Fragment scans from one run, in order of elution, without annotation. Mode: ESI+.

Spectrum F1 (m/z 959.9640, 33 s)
158.956 10%; 175.997 9%; 179.963 8%; 236.971 8%; 246.919 8%;
247.936 12%; 250.896 9%; 300.065 8%; 359.052 8%; 382.743 9%;
415.961 10%; 429.093 9%; 638.587 8%; 651.535 9%; 921.995 12%;
941.356 8%; 941.512 9%; 957.990 100%

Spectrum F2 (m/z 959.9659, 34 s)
225.041 13%; 252.940 14%; 272.958 10%; 274.977 10%; 299.060 22%;
319.930 10%; 341.931 11%; 355.078 22%; 429.091 13%; 467.075 11%;
503.136 10%; 793.717 10%; 831.009 11%; 843.976 10%; 940.990 18%;
950.480 10%; 957.994 100%; 959.975 10%

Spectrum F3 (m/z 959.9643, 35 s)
185.049 23%; 214.961 10%; 239.095 13%; 254.962 12%; 299.073 14%;
341.022 10%; 418.993 14%; 429.078 12%; 450.374 10%; 456.961 12%;
627.830 14%; 722.731 15%; 739.273 10%; 763.694 12%; 902.007 13%;
940.983 23%; 957.987 100%; 959.972 32%

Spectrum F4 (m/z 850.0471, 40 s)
212.915 5%; 227.924 8%; 245.932 6%; 246.930 4%; 563.980 4%;
675.975 7%; 807.997 100%; 809.007 11%; 809.050 5%; 850.049 12%

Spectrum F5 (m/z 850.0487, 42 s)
212.914 6%; 245.934 11%; 248.913 4%; 317.942 8%; 583.980 4%;
655.967 4%; 675.987 9%; 787.987 5%; 807.231 4%; 807.923 5%;
808.000 100%; 809.001 21%; 850.052 7%

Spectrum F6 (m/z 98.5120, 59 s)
77.999 18%; 82.993 10%; 87.004 100%; 96.009 42%

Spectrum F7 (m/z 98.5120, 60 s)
77.002 8%; 77.996 6%; 86.006 15%; 86.886 5%; 87.004 100%;
96.010 16%

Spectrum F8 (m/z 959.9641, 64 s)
239.094 10%; 256.125 11%; 277.006 10%; 289.811 10%; 290.959 10%;
451.230 20%; 451.921 11%; 463.868 12%; 600.752 11%; 682.729 13%;
705.462 12%; 767.695 10%; 789.995 11%; 850.657 12%; 901.996 13%;
922.014 13%; 940.990 24%; 957.993 100%

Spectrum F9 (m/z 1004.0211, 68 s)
317.692 11%; 374.817 10%; 513.244 13%; 543.522 8%; 548.374 11%;
561.019 11%; 664.779 9%; 677.790 11%; 724.536 8%; 742.543 8%;
754.391 9%; 769.989 10%; 808.908 8%; 813.364 10%; 885.145 10%;
943.990 100%; 944.996 35%; 945.983 8%

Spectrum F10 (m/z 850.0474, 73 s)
106.967 4%; 175.987 6%; 182.973 5%; 227.925 8%; 232.921 8%;
245.937 16%; 246.920 12%; 256.965 5%; 273.142 6%; 299.942 5%;
355.049 4%; 411.951 5%; 625.597 5%; 675.980 14%; 676.991 5%;
807.996 100%; 808.994 17%; 850.053 12%

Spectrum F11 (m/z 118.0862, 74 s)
76.039 6%; 88.048 8%; 96.994 8%; 118.084 100%

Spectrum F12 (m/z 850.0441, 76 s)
227.924 9%; 246.920 5%; 248.913 6%; 451.947 4%; 543.957 6%;
563.970 6%; 583.967 6%; 675.977 11%; 808.000 100%; 809.001 16%;
850.050 10%

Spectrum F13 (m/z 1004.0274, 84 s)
80.947 8%; 84.907 9%; 105.069 8%; 203.054 9%; 358.879 9%;
394.241 9%; 407.814 10%; 469.012 10%; 520.153 8%; 531.053 8%;
629.338 7%; 632.348 9%; 632.911 9%; 741.831 10%; 781.716 8%;
943.994 100%; 944.935 10%; 944.987 13%

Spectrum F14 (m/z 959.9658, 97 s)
149.043 14%; 175.991 11%; 216.965 11%; 227.920 9%; 239.098 9%;
299.058 10%; 360.978 12%; 406.322 10%; 412.868 13%; 425.915 13%;
430.083 11%; 466.084 10%; 529.286 16%; 659.816 10%; 691.415 9%;
888.281 10%; 922.010 10%; 957.988 100%

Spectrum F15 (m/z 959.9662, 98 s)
123.982 11%; 191.965 12%; 207.028 15%; 251.941 12%; 281.050 18%;
284.976 11%; 311.251 12%; 318.933 11%; 341.030 14%; 442.490 16%;
447.902 11%; 498.506 11%; 537.573 12%; 749.818 11%; 923.971 13%;
937.320 12%; 940.987 19%; 957.989 100%

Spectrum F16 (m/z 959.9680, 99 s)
207.037 11%; 226.043 14%; 236.852 10%; 284.962 11%; 321.935 13%;
335.905 12%; 342.938 11%; 357.048 11%; 385.920 13%; 387.311 14%;
429.094 12%; 572.026 14%; 581.735 10%; 694.867 13%; 825.965 19%;
922.013 21%; 940.993 31%; 957.991 100%

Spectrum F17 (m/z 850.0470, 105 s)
175.992 8%; 197.129 5%; 207.036 5%; 227.925 5%; 228.909 6%;
236.966 6%; 245.939 5%; 311.038 4%; 563.956 6%; 592.622 5%;
666.574 5%; 673.358 4%; 675.983 14%; 676.040 6%; 808.000 100%;
808.955 7%; 809.018 12%; 850.045 11%

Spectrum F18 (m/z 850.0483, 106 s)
226.925 5%; 227.923 9%; 243.939 5%; 245.937 14%; 246.917 8%;
299.927 11%; 390.945 4%; 418.856 5%; 512.376 4%; 541.944 4%;
563.963 14%; 583.950 5%; 675.978 16%; 807.761 5%; 808.004 100%;
808.312 5%; 808.992 18%; 850.037 10%

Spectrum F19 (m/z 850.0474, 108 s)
153.984 5%; 164.961 5%; 225.931 5%; 227.927 10%; 228.909 6%;
230.923 5%; 232.923 6%; 238.951 6%; 248.919 5%; 417.828 4%;
543.959 9%; 601.471 6%; 675.980 11%; 677.002 5%; 808.003 100%;
809.004 15%; 809.064 12%; 850.048 12%

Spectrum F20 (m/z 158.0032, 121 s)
88.971 12%; 89.060 11%; 101.109 12%; 106.993 100%; 111.000 11%;
114.971 9%; 116.975 38%; 125.007 38%; 127.005 10%; 128.952 10%;
130.056 15%; 131.067 14%; 135.942 12%; 141.057 15%; 141.959 13%;
147.035 13%; 153.053 14%; 158.003 20%

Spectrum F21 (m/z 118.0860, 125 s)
78.985 4%; 83.051 6%; 118.088 100%

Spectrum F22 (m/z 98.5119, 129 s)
77.998 30%; 80.032 4%; 86.008 7%; 87.004 100%; 96.005 10%

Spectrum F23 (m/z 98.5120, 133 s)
77.998 25%; 87.004 100%; 90.006 12%; 95.032 7%; 96.004 24%;
97.009 13%

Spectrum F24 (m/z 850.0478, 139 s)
226.924 4%; 227.926 12%; 228.911 7%; 244.927 8%; 248.918 4%;
503.811 4%; 543.960 4%; 563.964 5%; 585.985 4%; 635.976 5%;
675.973 8%; 694.001 4%; 807.999 100%; 808.964 7%; 809.008 10%;
850.049 18%

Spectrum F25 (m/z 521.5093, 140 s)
208.045 11%; 248.994 13%; 263.094 13%; 281.060 15%; 299.070 11%;
330.079 11%; 361.018 11%; 395.485 43%; 404.486 21%; 442.487 80%;
443.492 20%; 451.490 50%; 468.860 15%; 491.013 15%; 498.492 100%;
498.998 37%; 501.543 16%; 507.502 19%

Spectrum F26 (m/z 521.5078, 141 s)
129.024 15%; 165.945 12%; 166.028 12%; 191.006 12%; 192.878 11%;
229.922 18%; 314.859 15%; 395.485 24%; 395.989 12%; 424.069 13%;
430.375 12%; 442.485 66%; 451.484 45%; 453.993 17%; 489.494 25%;
498.494 100%; 507.482 30%; 509.983 19%

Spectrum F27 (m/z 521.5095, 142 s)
137.003 11%; 167.978 12%; 229.927 12%; 245.934 12%; 265.034 12%;
274.926 13%; 298.992 13%; 384.891 12%; 395.983 10%; 419.027 10%;
442.487 60%; 443.487 11%; 451.491 15%; 498.488 100%; 498.998 24%;
503.256 11%; 507.500 26%; 508.005 28%

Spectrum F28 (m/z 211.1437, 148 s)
84.960 14%; 86.062 6%; 86.095 11%; 87.100 5%; 98.064 6%;
99.061 5%; 114.090 5%; 120.956 5%; 129.036 7%; 129.923 5%;
129.974 5%; 138.128 5%; 154.071 6%; 164.999 8%; 166.999 5%;
182.993 9%; 193.029 8%; 211.146 100%

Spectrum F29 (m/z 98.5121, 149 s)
77.998 8%; 86.007 10%; 87.004 100%; 90.990 12%; 96.008 44%

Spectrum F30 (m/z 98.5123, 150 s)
78.039 7%; 87.004 100%; 88.006 8%; 96.011 22%

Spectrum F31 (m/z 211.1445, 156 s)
81.069 5%; 86.098 18%; 97.064 3%; 114.056 4%; 114.091 3%;
138.122 4%; 151.111 3%; 153.068 4%; 160.905 2%; 169.976 4%;
170.987 3%; 183.148 7%; 184.153 3%; 211.147 100%

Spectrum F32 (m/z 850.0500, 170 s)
212.921 6%; 225.928 7%; 226.911 8%; 228.909 7%; 236.961 8%;
243.938 7%; 245.943 13%; 246.926 8%; 247.927 5%; 319.953 9%;
391.933 6%; 523.849 5%; 543.969 7%; 655.982 16%; 675.975 16%;
807.994 100%; 809.000 18%; 850.049 10%

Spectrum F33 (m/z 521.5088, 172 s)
165.087 23%; 179.980 15%; 229.923 18%; 245.938 15%; 261.018 15%;
316.988 13%; 324.021 15%; 340.819 14%; 386.475 36%; 395.482 34%;
418.406 15%; 442.484 30%; 451.484 29%; 452.494 38%; 454.492 20%;
498.488 100%; 499.212 17%; 507.503 52%

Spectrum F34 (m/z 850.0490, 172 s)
185.954 8%; 227.924 8%; 245.940 12%; 246.929 6%; 249.898 6%;
297.935 6%; 327.973 6%; 388.995 7%; 438.362 8%; 461.853 6%;
543.964 6%; 563.951 11%; 676.010 11%; 682.970 7%; 807.997 100%;
808.099 7%; 808.994 26%; 850.053 19%

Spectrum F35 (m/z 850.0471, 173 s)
155.988 4%; 175.987 4%; 228.910 7%; 230.924 5%; 246.919 14%;
248.939 4%; 254.984 4%; 543.960 8%; 563.966 5%; 675.987 10%;
807.998 100%; 809.000 22%; 850.051 6%

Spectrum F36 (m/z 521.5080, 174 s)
150.051 13%; 150.968 17%; 164.961 11%; 195.031 12%; 247.931 16%;
278.986 12%; 299.063 14%; 340.926 13%; 386.472 14%; 386.726 12%;
442.488 60%; 451.489 74%; 451.995 23%; 498.490 100%; 498.991 46%;
507.498 59%; 507.993 13%; 510.008 12%

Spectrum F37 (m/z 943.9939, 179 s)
195.028 5%; 209.088 5%; 256.156 6%; 326.968 5%; 354.828 5%;
375.813 5%; 458.927 4%; 461.703 5%; 514.901 7%; 560.733 4%;
581.024 6%; 644.953 5%; 651.886 5%; 690.489 5%; 717.702 5%;
734.720 4%; 763.965 6%; 943.990 100%

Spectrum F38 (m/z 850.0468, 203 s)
195.097 6%; 212.915 7%; 227.924 10%; 228.910 8%; 245.927 11%;
248.915 16%; 299.927 7%; 348.968 8%; 379.968 6%; 543.969 6%;
606.034 6%; 635.988 9%; 675.998 16%; 676.978 7%; 728.641 7%;
808.000 100%; 809.013 11%; 810.034 6%

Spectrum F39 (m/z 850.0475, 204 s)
167.936 7%; 227.927 10%; 232.933 6%; 245.932 5%; 248.931 5%;
266.924 5%; 282.043 5%; 319.935 5%; 320.913 6%; 339.933 5%;
523.960 5%; 563.963 12%; 663.451 5%; 675.985 11%; 808.002 100%;
808.998 16%; 809.996 6%; 850.050 8%

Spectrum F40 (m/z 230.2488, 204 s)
85.039 10%; 85.097 12%; 101.935 9%; 124.987 6%; 136.120 12%;
155.002 9%; 155.037 7%; 163.085 9%; 181.092 11%; 191.022 8%;
194.155 8%; 199.109 12%; 212.087 7%; 212.235 7%; 230.249 100%

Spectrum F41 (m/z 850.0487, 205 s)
153.008 5%; 185.950 6%; 193.961 6%; 212.921 5%; 228.914 5%;
245.938 12%; 248.914 5%; 315.947 6%; 319.940 6%; 328.965 5%;
357.961 5%; 429.958 5%; 563.963 8%; 655.960 5%; 675.979 10%;
808.001 100%; 809.010 32%; 809.994 5%

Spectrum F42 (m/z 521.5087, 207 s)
99.986 12%; 152.949 9%; 229.920 9%; 245.047 9%; 247.932 23%;
276.008 9%; 386.474 22%; 395.486 29%; 406.883 9%; 433.475 9%;
442.484 56%; 451.497 20%; 488.485 11%; 489.490 13%; 498.494 100%;
498.995 16%; 507.501 35%; 507.999 16%

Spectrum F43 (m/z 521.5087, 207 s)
175.989 9%; 177.032 13%; 227.926 9%; 254.988 11%; 282.958 10%;
367.973 12%; 386.477 27%; 425.936 10%; 442.486 87%; 443.496 21%;
445.916 13%; 451.495 56%; 451.985 16%; 489.485 14%; 498.495 100%;
498.690 10%; 507.502 36%; 507.993 12%

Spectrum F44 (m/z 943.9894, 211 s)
141.063 7%; 153.105 8%; 174.888 10%; 238.086 8%; 285.940 7%;
306.861 8%; 307.105 7%; 313.273 8%; 337.054 7%; 342.698 9%;
453.766 8%; 458.740 9%; 501.033 8%; 550.884 10%; 684.865 10%;
819.895 7%; 921.998 11%; 943.990 100%

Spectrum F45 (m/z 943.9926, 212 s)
170.989 4%; 183.105 6%; 258.836 4%; 266.876 4%; 356.950 5%;
382.374 6%; 411.494 7%; 454.945 4%; 465.464 5%; 500.858 4%;
606.135 4%; 644.756 4%; 648.942 5%; 700.523 6%; 756.896 5%;
779.470 5%; 881.980 5%; 943.996 100%

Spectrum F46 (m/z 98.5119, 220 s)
77.999 21%; 79.020 8%; 81.891 5%; 86.005 10%; 87.005 100%;
95.006 22%; 96.008 12%

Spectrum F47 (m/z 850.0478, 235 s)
74.935 5%; 164.959 5%; 227.925 7%; 236.958 6%; 243.942 8%;
245.941 9%; 246.923 5%; 248.910 7%; 299.926 8%; 337.957 5%;
338.004 7%; 374.833 5%; 411.939 5%; 526.803 5%; 675.984 12%;
694.016 5%; 808.002 100%; 809.021 16%

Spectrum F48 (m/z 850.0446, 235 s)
191.965 5%; 228.926 5%; 339.930 5%; 627.040 5%; 675.978 5%;
807.999 100%; 809.008 24%; 810.013 5%; 850.048 13%

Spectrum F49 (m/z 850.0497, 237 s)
164.952 5%; 225.934 8%; 229.912 5%; 243.940 10%; 245.934 8%;
247.933 6%; 256.968 6%; 299.932 6%; 564.961 6%; 635.971 5%;
655.970 6%; 675.975 20%; 752.387 6%; 807.998 100%; 808.941 8%;
809.002 14%; 809.076 6%; 850.058 6%

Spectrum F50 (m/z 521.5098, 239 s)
229.925 19%; 241.051 15%; 258.955 14%; 276.866 11%; 277.070 12%;
339.948 17%; 339.979 12%; 374.805 14%; 382.236 13%; 395.478 24%;
395.986 12%; 442.489 65%; 444.664 12%; 451.495 53%; 451.988 12%;
498.496 100%; 507.495 44%; 507.998 22%

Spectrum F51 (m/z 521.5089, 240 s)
180.962 16%; 217.059 13%; 246.921 16%; 250.909 22%; 271.936 18%;
281.053 13%; 299.057 22%; 347.961 14%; 353.089 16%; 395.476 18%;
396.067 17%; 442.490 63%; 450.962 15%; 451.491 39%; 498.491 100%;
498.996 14%; 507.494 67%; 519.006 21%

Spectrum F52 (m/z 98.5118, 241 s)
78.000 6%; 78.999 7%; 82.064 4%; 87.003 100%; 88.026 12%;
96.001 8%

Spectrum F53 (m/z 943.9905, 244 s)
128.996 7%; 136.082 9%; 298.843 10%; 306.013 12%; 362.736 7%;
380.801 7%; 415.372 10%; 436.864 8%; 447.030 8%; 461.060 9%;
563.025 9%; 563.092 8%; 644.018 7%; 652.496 7%; 732.042 12%;
771.228 7%; 813.827 11%; 943.995 100%

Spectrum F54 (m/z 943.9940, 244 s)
124.111 8%; 132.989 8%; 224.060 8%; 224.919 7%; 247.930 8%;
250.912 7%; 265.822 6%; 358.990 10%; 365.022 7%; 442.929 6%;
535.845 8%; 561.000 8%; 628.374 8%; 637.105 7%; 638.585 10%;
669.630 12%; 882.861 8%; 943.991 100%

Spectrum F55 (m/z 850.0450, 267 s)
175.989 6%; 176.030 4%; 212.935 4%; 245.938 13%; 246.917 5%;
299.054 5%; 301.943 4%; 317.936 9%; 324.894 5%; 341.040 4%;
543.962 4%; 675.972 12%; 808.003 100%; 809.009 12%; 850.050 10%

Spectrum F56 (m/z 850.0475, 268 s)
166.025 8%; 167.939 5%; 183.952 9%; 223.936 7%; 227.928 7%;
228.915 5%; 245.936 19%; 283.111 6%; 299.924 6%; 307.968 5%;
462.075 7%; 543.965 9%; 675.992 6%; 695.966 5%; 808.005 100%;
808.472 5%; 808.997 19%; 850.048 15%

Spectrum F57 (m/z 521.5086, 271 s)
95.011 13%; 158.978 10%; 228.910 18%; 249.895 13%; 321.108 10%;
372.896 11%; 435.500 17%; 442.482 32%; 442.979 15%; 450.030 13%;
451.489 29%; 452.497 11%; 459.003 12%; 463.563 12%; 496.179 11%;
498.496 100%; 498.993 30%; 507.504 28%

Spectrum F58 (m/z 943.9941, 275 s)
136.966 15%; 175.988 9%; 201.003 11%; 250.937 9%; 320.909 9%;
384.020 9%; 390.930 11%; 509.098 14%; 631.789 10%; 636.757 9%;
646.805 9%; 647.044 10%; 692.931 18%; 809.559 14%; 856.838 10%;
922.030 12%; 923.982 10%; 943.997 100%

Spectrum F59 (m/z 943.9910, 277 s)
204.906 6%; 212.883 6%; 214.879 11%; 219.021 13%; 222.943 9%;
227.065 8%; 404.813 7%; 456.731 6%; 513.996 7%; 575.399 8%;
604.441 7%; 651.019 7%; 715.894 8%; 789.525 8%; 853.865 7%;
855.546 7%; 902.868 7%; 943.996 100%

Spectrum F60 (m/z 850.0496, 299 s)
175.985 8%; 228.846 5%; 228.902 5%; 236.960 5%; 245.935 7%;
246.922 6%; 269.920 5%; 320.913 5%; 337.948 6%; 348.857 5%;
416.951 5%; 471.968 7%; 563.968 5%; 655.989 6%; 807.999 100%;
809.005 20%; 809.996 8%; 850.051 24%

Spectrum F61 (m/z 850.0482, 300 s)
132.999 4%; 165.942 8%; 173.083 5%; 192.870 4%; 212.917 5%;
215.966 5%; 227.927 6%; 245.936 13%; 340.912 5%; 359.954 5%;
563.977 5%; 605.543 5%; 675.969 6%; 694.000 6%; 807.996 100%;
808.093 6%; 808.991 15%; 850.039 14%

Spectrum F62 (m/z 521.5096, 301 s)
136.921 11%; 208.864 12%; 226.951 15%; 247.935 30%; 281.064 12%;
301.141 17%; 361.016 13%; 395.479 16%; 396.487 13%; 442.491 44%;
442.995 31%; 451.478 22%; 478.253 14%; 480.440 12%; 488.484 23%;
489.479 17%; 498.493 100%; 507.495 36%

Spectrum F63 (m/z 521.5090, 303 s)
184.903 13%; 226.009 10%; 236.984 15%; 277.906 17%; 300.065 11%;
320.917 12%; 336.819 10%; 395.483 40%; 403.023 10%; 442.486 48%;
451.488 27%; 453.935 10%; 498.495 100%; 498.994 10%; 499.191 10%;
503.323 14%; 503.733 13%; 507.495 31%

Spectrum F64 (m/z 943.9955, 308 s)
115.949 8%; 151.004 8%; 169.135 8%; 186.042 8%; 248.074 14%;
331.219 7%; 383.806 13%; 398.820 11%; 451.023 10%; 455.122 8%;
612.714 9%; 622.005 7%; 629.206 8%; 703.702 8%; 746.349 9%;
797.925 7%; 895.969 9%; 943.993 100%

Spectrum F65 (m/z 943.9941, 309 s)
102.052 12%; 127.088 9%; 176.044 12%; 235.181 21%; 257.036 11%;
330.845 14%; 357.018 11%; 396.736 11%; 450.708 9%; 453.016 12%;
480.992 9%; 482.741 11%; 765.807 10%; 804.737 11%; 835.001 12%;
879.628 9%; 916.564 11%; 943.993 100%

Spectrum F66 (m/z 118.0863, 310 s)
82.994 13%; 118.087 100%

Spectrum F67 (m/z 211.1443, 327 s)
86.097 9%; 86.956 3%; 98.060 3%; 115.962 3%; 124.052 4%;
131.931 3%; 153.129 2%; 154.072 10%; 155.158 2%; 170.044 3%;
183.151 7%; 192.073 3%; 211.145 100%

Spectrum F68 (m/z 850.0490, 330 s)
212.911 7%; 228.920 11%; 244.926 12%; 245.939 12%; 246.914 7%;
265.029 11%; 274.861 7%; 299.925 8%; 300.926 9%; 301.936 10%;
544.979 7%; 567.046 8%; 655.980 8%; 675.978 21%; 807.921 7%;
808.002 100%; 809.002 23%; 850.050 18%

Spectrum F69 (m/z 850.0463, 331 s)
122.007 5%; 138.909 6%; 227.931 11%; 228.908 5%; 245.935 7%;
246.922 8%; 248.916 9%; 258.990 6%; 292.940 6%; 360.003 9%;
402.966 6%; 554.024 5%; 675.976 12%; 676.975 9%; 693.994 5%;
808.000 100%; 809.019 11%; 850.049 18%

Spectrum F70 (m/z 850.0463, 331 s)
243.943 5%; 245.941 5%; 247.937 5%; 289.954 4%; 293.880 4%;
543.952 5%; 563.960 7%; 583.970 6%; 675.986 5%; 804.086 4%;
808.004 100%; 809.003 11%; 810.001 6%; 850.045 16%

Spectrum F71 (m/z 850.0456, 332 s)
155.981 6%; 227.927 11%; 228.901 6%; 245.937 14%; 248.918 7%;
299.924 7%; 431.945 12%; 656.004 6%; 675.981 14%; 694.003 8%;
730.804 7%; 779.990 7%; 808.001 100%; 808.998 19%; 809.015 25%;
810.004 7%; 818.183 7%; 850.046 21%

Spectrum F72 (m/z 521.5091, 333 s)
123.043 10%; 212.918 13%; 228.913 11%; 258.093 11%; 321.238 11%;
329.077 11%; 395.483 31%; 395.710 13%; 411.867 11%; 442.489 48%;
450.955 12%; 451.491 41%; 488.481 10%; 498.496 100%; 499.002 19%;
499.206 17%; 507.499 26%; 509.972 15%

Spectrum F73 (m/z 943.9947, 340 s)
142.016 12%; 172.011 8%; 231.086 8%; 251.059 8%; 252.905 9%;
262.106 7%; 306.873 7%; 318.872 11%; 324.816 7%; 340.990 8%;
461.738 12%; 476.031 11%; 529.860 8%; 557.050 7%; 566.670 15%;
932.540 12%; 940.970 8%; 943.987 100%

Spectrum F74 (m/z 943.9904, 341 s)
113.001 8%; 209.004 8%; 325.082 7%; 337.979 9%; 373.128 7%;
411.992 7%; 415.112 9%; 429.085 7%; 480.788 8%; 481.066 7%;
511.792 7%; 555.509 14%; 586.743 7%; 596.617 10%; 618.528 8%;
633.970 7%; 893.986 7%; 943.988 100%

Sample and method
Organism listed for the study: Homo sapiens
MS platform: maXis
Study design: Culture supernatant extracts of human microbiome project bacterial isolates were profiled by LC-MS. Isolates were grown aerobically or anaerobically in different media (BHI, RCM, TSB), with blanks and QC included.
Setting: aerobic
Medium: reinforced clostridial medium
Extract: SPE, 100% methanol elution
Method: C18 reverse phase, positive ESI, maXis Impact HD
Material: culture supernatant
Title: HMP cultures full set
